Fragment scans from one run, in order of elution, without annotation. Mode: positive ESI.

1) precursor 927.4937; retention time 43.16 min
m/z (Th)	Int.
286.929	10000
599.301	341
663.607	1492
671.339	466
842.609	1334
909.563	526

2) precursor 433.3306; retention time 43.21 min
m/z (Th)	Int.
85.054	3376
99.015	1786
127.003	5708
141.017	7173
148.903	1881
195.016	303
275.029	10000
289.056	8413
293.100	2356
307.133	2448
415.436	315

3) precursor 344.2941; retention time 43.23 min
m/z (Th)	Int.
106.103	3145
205.178	1693
212.095	837
229.080	645
241.275	1504
254.307	10000
255.188	2891
257.148	657
288.186	468
297.370	2566
302.221	1225
308.190	1686
326.339	4788
327.279	6929

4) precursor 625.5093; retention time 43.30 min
m/z (Th)	Int.
145.009	548
295.217	389
313.253	526
314.319	1353
315.318	859
319.329	391
331.175	467
339.330	676
341.409	989
367.854	405
387.249	634
455.381	366
512.345	638
513.384	1786
568.200	3462
569.289	10000
607.428	1714
608.546	477

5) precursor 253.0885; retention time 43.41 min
m/z (Th)	Int.
101.862	1279
108.926	3649
116.968	3826
126.937	1435
132.962	2341
138.128	1535
168.984	10000
169.824	1068
193.002	2573
196.169	5800
208.884	1447
213.928	1391
230.219	1123
235.167	2420
236.200	1586

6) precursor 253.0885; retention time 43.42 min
m/z (Th)	Int.
97.133	770
125.165	530
138.183	1152
155.070	702
156.174	605
163.070	716
169.117	2003
176.865	688
178.182	1035
193.057	8062
194.214	1154
195.104	6553
197.101	1572
207.195	992
210.971	5161
217.271	1600
235.205	10000
236.276	574

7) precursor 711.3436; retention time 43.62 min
m/z (Th)	Int.
337.344	1121
575.764	404
613.523	410
651.603	404
692.738	604
693.826	1956
694.452	10000

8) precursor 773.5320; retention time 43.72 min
m/z (Th)	Int.
184.031	7866
337.321	9307
339.228	10000
398.281	1428
588.594	3147
591.442	4641
601.646	3501
649.652	2690
653.121	3840
655.537	1815
675.591	6562
681.586	1506
713.578	2573
714.609	9712
715.530	5381
720.191	1780
737.486	2852
755.628	7544

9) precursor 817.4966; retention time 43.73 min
m/z (Th)	Int.
124.937	958
142.948	679
176.992	602
184.073	515
198.974	428
339.289	117
461.204	2998
463.219	2769
479.214	2751
481.229	2673
535.239	190
537.255	182
543.754	93
552.967	92
765.074	102
817.495	10000

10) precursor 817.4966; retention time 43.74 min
m/z (Th)	Int.
184.095	401
461.243	10000
462.310	576
463.266	9351
464.324	874
479.308	1524
481.347	1600
632.736	730
645.706	316
774.578	394
799.681	1018
800.800	549

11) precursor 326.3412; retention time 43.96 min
m/z (Th)	Int.
128.948	676
170.963	738
172.137	607
183.182	812
184.182	973
186.214	1493
198.214	701
212.261	1205
214.174	1907
228.252	2004
238.124	1364
243.268	1143
250.900	3352
270.251	1863
290.227	1044
291.077	931
308.352	7207
309.258	10000

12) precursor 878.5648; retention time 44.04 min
m/z (Th)	Int.
183.811	419
286.896	10000
313.282	468
489.799	367
509.391	374
577.601	607
579.469	389
605.708	792
615.500	548
623.397	443
755.626	373
791.499	687
798.752	471
818.633	1683
819.799	511
841.415	381
853.692	746
860.815	1774

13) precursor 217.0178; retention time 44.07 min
m/z (Th)	Int.
101.059	386
111.046	801
114.950	1005
129.000	1597
147.159	1205
149.009	447
155.138	2974
157.114	10000
173.098	8145
175.178	441
176.034	1157
199.089	5171

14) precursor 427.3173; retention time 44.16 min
m/z (Th)	Int.
110.967	502
128.963	1312
149.065	429
165.095	434
185.126	1320
203.105	688
251.156	635
269.205	10000
287.174	3059
315.225	2450
317.310	452
367.281	1467
369.241	665
371.315	1217
405.318	512
408.392	718
409.323	6162
410.405	825

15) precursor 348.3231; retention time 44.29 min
m/z (Th)	Int.
86.104	1886
124.111	954
161.113	1164
170.109	2074
185.113	1642
208.146	3394
212.064	1084
249.299	1548
259.195	1505
264.109	878
271.136	1980
284.285	2810
305.193	1996
306.263	3047
313.086	2837
330.336	10000
331.324	6187
340.344	7119

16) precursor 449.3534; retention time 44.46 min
m/z (Th)	Int.
84.993	3923
86.056	1801
99.110	1495
123.065	942
141.054	8613
142.083	6543
143.140	1328
149.935	769
167.083	1055
289.086	1735
290.136	3848
291.194	4773
307.185	1659
308.177	8027
309.172	10000
391.454	1909
413.494	813
431.421	7339

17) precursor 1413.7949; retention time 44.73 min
m/z (Th)	Int.
552.216	151
696.282	586
697.244	375
739.617	125
885.699	167
900.626	284
901.682	412
902.671	144
1047.730	351
1048.874	114
1250.773	241
1251.877	121
1265.793	324
1266.757	2368
1267.731	1235
1413.794	10000

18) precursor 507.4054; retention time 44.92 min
m/z (Th)	Int.
122.984	540
224.906	569
253.068	496
303.129	536
357.245	508
389.458	427
425.693	533
447.520	1906
448.359	561
455.539	616
461.737	856
462.423	700
471.472	1783
478.423	551
487.678	404
489.486	10000
490.472	1354
498.432	935

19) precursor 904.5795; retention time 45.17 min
m/z (Th)	Int.
287.065	10000
288.231	1567
289.123	967
470.479	1700
599.606	3230
603.580	1005
605.615	3921
622.586	1077
645.310	1534
648.480	919
700.710	1324
784.615	1212
817.789	1992
844.716	1061
861.612	1420
879.610	930
886.803	2617
887.870	2372

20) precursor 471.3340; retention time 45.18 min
m/z (Th)	Int.
171.005	379
172.008	134
189.016	180
329.172	1193
330.175	2631
331.178	658
471.334	10000

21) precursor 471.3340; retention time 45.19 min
m/z (Th)	Int.
185.126	514
270.292	552
298.274	644
329.268	6380
330.260	10000
331.132	3269
345.125	566
354.404	787
405.367	592
411.388	1350
412.365	562
413.478	1511
436.417	601
440.437	596
443.430	727
453.424	6857
454.552	503
463.173	729

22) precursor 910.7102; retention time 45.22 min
m/z (Th)	Int.
283.097	1267
284.084	969
285.052	455
626.564	662
627.597	443
628.714	1830
647.611	527
648.633	4805
649.600	3623
650.606	10000
651.515	534
700.693	392
823.747	365
853.422	532
892.880	745
894.262	435

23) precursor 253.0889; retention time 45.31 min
m/z (Th)	Int.
99.970	1003
108.926	4145
110.067	1050
115.030	1023
116.968	3117
150.955	1788
156.804	1129
168.984	10000
193.003	2488
195.036	1850
196.170	6089
235.221	1230
236.199	1838
242.078	1262

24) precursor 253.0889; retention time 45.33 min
m/z (Th)	Int.
59.086	1797
97.037	537
98.932	580
139.101	583
141.119	355
153.181	372
155.058	491
168.927	685
181.150	573
193.064	4399
195.023	4431
199.088	491
210.973	3894
235.215	10000
236.123	594

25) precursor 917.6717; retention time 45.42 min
m/z (Th)	Int.
469.367	5942
470.378	10000
471.375	6548

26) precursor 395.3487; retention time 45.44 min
m/z (Th)	Int.
109.089	600
111.043	684
123.132	745
125.138	784
127.090	414
149.095	573
151.152	956
153.156	466
179.233	583
191.201	983
193.229	579
205.084	624
255.228	432
307.285	671
335.296	1322
339.405	424
377.358	10000
378.425	1116

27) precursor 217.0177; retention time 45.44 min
m/z (Th)	Int.
101.059	256
111.044	1671
114.091	325
130.031	195
155.070	6182
157.097	382
173.081	3548
181.187	189
199.096	533
217.018	10000

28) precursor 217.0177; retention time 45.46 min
m/z (Th)	Int.
103.015	2104
111.001	398
154.948	7812
157.114	10000
157.951	2004
173.055	9175
199.058	9351
200.219	1443

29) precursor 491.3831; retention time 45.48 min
m/z (Th)	Int.
107.058	363
119.088	411
165.107	381
265.183	383
278.270	716
341.339	448
387.415	375
415.471	417
417.430	642
431.365	1702
433.374	1946
435.277	471
446.505	1239
447.448	839
472.911	802
473.551	10000
474.507	2034
483.306	926

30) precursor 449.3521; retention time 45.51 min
m/z (Th)	Int.
85.045	3857
99.051	2996
100.089	1433
141.067	10000
142.111	7974
143.102	1910
148.951	691
150.022	501
288.053	403
289.207	3110
290.200	7554
291.196	8198
307.262	1392
308.232	4478
309.212	5405
391.456	548
431.479	1256

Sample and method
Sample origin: Homo sapiens
Mass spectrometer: LTQ Orbitrap Velos
Preparation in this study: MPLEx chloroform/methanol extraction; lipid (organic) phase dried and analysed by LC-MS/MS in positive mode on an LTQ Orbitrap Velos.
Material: Calu-3 2B4 cells
Treatment: mock infection
Method: lipidomics, positive mode
Time: 0 hours
Study: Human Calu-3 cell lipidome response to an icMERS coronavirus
